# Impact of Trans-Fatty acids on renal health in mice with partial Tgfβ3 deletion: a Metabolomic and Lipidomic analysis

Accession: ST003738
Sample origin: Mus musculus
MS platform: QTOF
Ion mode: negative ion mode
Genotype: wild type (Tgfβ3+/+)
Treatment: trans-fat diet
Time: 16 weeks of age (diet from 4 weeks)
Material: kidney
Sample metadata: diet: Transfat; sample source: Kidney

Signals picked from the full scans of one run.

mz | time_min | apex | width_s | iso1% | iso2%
760.514 | 14.91 | 4.7e3 | 32 | 45 | -
698.513 | 14.92 | 1.2e4 | 29 | 48 | -
810.559 | 14.92 | 9.8e3 | 23 | - | -
716.524 | 14.94 | 1.7e4 | 19 | 42 | -
149.006 | 14.97 | 8.0e3 | 564 | - | -
811.564 | 14.99 | 4.8e3 | 23 | - | -
904.568 | 15.01 | 1.1e4 | 27 | 51 | -
982.516 | 15.01 | 5.5e3 | 30 | 55 | 43
836.584 | 15.04 | 2.9e5 | 26 | 47 | -
801.612 | 15.09 | 5.6e3 | 22 | - | -
804.578 | 15.11 | 2.4e5 | 28 | 43 | -
872.563 | 15.11 | 9.5e3 | 30 | 49 | -
807.586 | 15.12 | 5.5e3 | 32 | - | -
950.505 | 15.14 | 3.9e3 | 33 | - | -
813.584 | 15.22 | 1.8e4 | 27 | - | -
772.530 | 15.26 | 1.8e5 | 22 | 47 | -
812.579 | 15.27 | 4.1e4 | 27 | - | -
917.451 | 15.27 | 4.9e3 | 26 | - | -
841.519 | 15.27 | 4.5e3 | 23 | 33 | -
918.457 | 15.29 | 7.2e3 | 24 | 48 | 33
788.581 | 15.31 | 1.9e4 | 34 | 46 | -
887.565 | 15.32 | 3.2e4 | 18 | 48 | 15
840.516 | 15.32 | 8.6e3 | 23 | - | -
786.529 | 15.34 | 2.0e4 | 20 | 46 | -
860.583 | 15.37 | 1.0e4 | 41 | - | -
810.531 | 15.42 | 1.7e5 | 17 | 43 | 11
910.456 | 15.42 | 5.2e3 | 29 | - | -
790.540 | 15.44 | 5.7e4 | 15 | 50 | -
832.510 | 15.44 | 8.0e3 | 20 | 55 | -
725.531 | 15.44 | 5.3e3 | 22 | - | -
858.525 | 15.44 | 3.8e3 | 15 | 50 | -
816.516 | 15.46 | 6.5e3 | 21 | 48 | 17
955.452 | 15.46 | 5.2e3 | 21 | 54 | 31
748.530 | 15.49 | 1.2e5 | 22 | 44 | -
862.597 | 15.51 | 4.4e4 | 37 | 53 | -
894.459 | 15.51 | 5.7e3 | 25 | 46 | -
180.987 | 15.51 | 3.8e3 | 32 | - | -
742.540 | 15.52 | 5.3e4 | 17 | 46 | 13
893.451 | 15.52 | 3.9e3 | 26 | - | -
239.060 | 15.57 | 8.4e3 | 200 | 25 | -
